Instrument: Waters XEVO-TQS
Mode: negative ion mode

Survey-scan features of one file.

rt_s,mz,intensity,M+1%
551,804.286,1.1e8,-
553,802.749,1.3e8,-
553,802.813,1.3e8,-
553,803.261,1.3e8,-
553,803.325,1.3e8,-
553,802.109,1.3e8,-
553,803.453,1.3e8,-
553,802.941,1.3e8,-
553,803.581,1.3e8,-
553,803.646,1.2e8,-
553,803.709,1.1e8,-
553,804.542,1.0e8,-
553,804.030,9.7e7,-
553,804.670,9.6e7,-
553,803.966,9.5e7,-
553,803.773,9.1e7,-
553,803.902,8.7e7,-
553,804.798,7.4e7,-
553,804.990,5.6e7,-
553,831.749,3.6e7,-
555,738.475,1.3e8,-
555,738.539,1.3e8,-
555,764.210,1.3e8,-
555,764.274,1.2e8,-
555,764.082,1.2e8,-
555,764.018,1.2e8,-
555,738.603,1.2e8,-
555,764.338,1.2e8,-
555,738.347,1.2e8,-
555,764.146,1.2e8,-
555,738.283,1.2e8,-
555,764.466,1.2e8,-
555,764.530,1.2e8,-
555,738.411,1.2e8,-
555,764.402,1.1e8,-
555,738.219,1.1e8,-
555,738.667,1.1e8,-
555,738.155,1.1e8,-
555,738.091,1.0e8,-
555,764.658,1.0e8,-
555,738.731,1.0e8,-
555,738.027,9.8e7,-
555,830.341,9.7e7,-
555,764.594,9.6e7,-
555,830.405,9.4e7,-
555,764.722,9.2e7,-
555,830.469,8.7e7,-
555,830.597,8.6e7,-
555,830.277,8.5e7,-
555,830.533,8.5e7,-
555,764.786,8.4e7,-
555,830.213,8.2e7,-
555,738.795,8.0e7,-
555,830.661,8.0e7,-
555,738.859,7.8e7,-
555,738.923,7.6e7,-
555,764.978,7.5e7,-
555,830.149,7.5e7,-
555,830.725,7.5e7,-
555,764.850,7.4e7,-
555,739.051,7.2e7,-
555,739.115,7.2e7,-
555,830.085,7.2e7,-
555,737.963,7.0e7,-
555,764.914,7.0e7,-
555,765.106,6.9e7,-
555,738.987,6.7e7,-
555,830.789,6.7e7,-
555,831.429,6.7e7,-
555,765.170,6.6e7,-
555,765.042,6.5e7,-
555,765.299,6.5e7,-
555,830.853,6.4e7,-
555,739.179,6.3e7,-
555,831.493,6.2e7,-
555,739.243,6.1e7,-
555,739.307,6.1e7,-
555,831.237,6.0e7,-
555,830.021,5.9e7,-
555,739.371,5.8e7,-
555,831.301,5.8e7,-
555,739.499,5.8e7,-
555,831.045,5.6e7,-
555,830.917,5.6e7,-
555,765.235,5.6e7,-
555,831.621,5.6e7,-
555,830.981,5.4e7,-
555,739.435,5.4e7,-
555,765.363,5.4e7,-
555,737.899,5.4e7,-
555,765.619,5.4e7,-
555,831.173,5.4e7,-
555,765.555,5.3e7,-
555,831.365,5.2e7,-
555,765.491,5.2e7,-
555,831.109,5.2e7,-
555,765.427,5.1e7,-
555,831.557,5.1e7,-
555,739.627,5.0e7,-
555,831.685,4.9e7,-
555,790.650,4.7e7,-
555,765.811,4.6e7,-
555,765.683,4.6e7,-
555,739.691,4.4e7,-
555,765.747,4.0e7,-
555,829.957,3.9e7,-
555,789.946,3.5e7,-
557,766.067,1.3e8,-
557,766.131,1.3e8,-
557,766.195,1.3e8,-
557,766.259,1.3e8,-
557,766.323,1.3e8,-
557,766.387,1.3e8,-
557,766.451,1.3e8,-
557,766.515,1.3e8,-
557,766.579,1.3e8,-
557,766.707,1.3e8,-
557,766.643,1.3e8,-
557,767.155,1.3e8,-
557,766.003,1.3e8,-
557,767.283,1.3e8,-
557,767.027,1.3e8,-
557,767.219,1.3e8,-
557,767.091,1.3e8,-
557,766.771,1.3e8,-
557,766.963,1.3e8,-
557,766.835,1.3e8,-
557,767.347,1.3e8,-
557,766.899,1.3e8,-
557,767.411,1.2e8,-
557,767.539,1.2e8,-
557,767.475,1.2e8,-
557,767.603,1.1e8,-
557,765.939,1.1e8,-
557,767.667,1.0e8,-
557,767.731,9.6e7,-
557,767.795,8.5e7,-
557,765.875,7.8e7,-
557,767.859,6.2e7,-
557,790.458,5.8e7,-
557,790.394,5.6e7,-
557,790.522,5.6e7,-
557,767.923,5.6e7,-
557,768.115,5.4e7,-
557,767.987,5.4e7,-
557,768.051,5.4e7,-
557,790.586,5.3e7,-
557,790.138,5.2e7,-
557,739.563,5.1e7,-
557,768.179,5.0e7,-
557,768.243,4.6e7,-
557,790.714,4.4e7,-
557,768.435,4.2e7,-
557,768.307,4.2e7,-
557,768.500,4.0e7,-
557,739.755,4.0e7,-
557,768.371,4.0e7,-
557,790.010,3.8e7,-
557,768.563,3.4e7,-
557,739.947,3.3e7,-
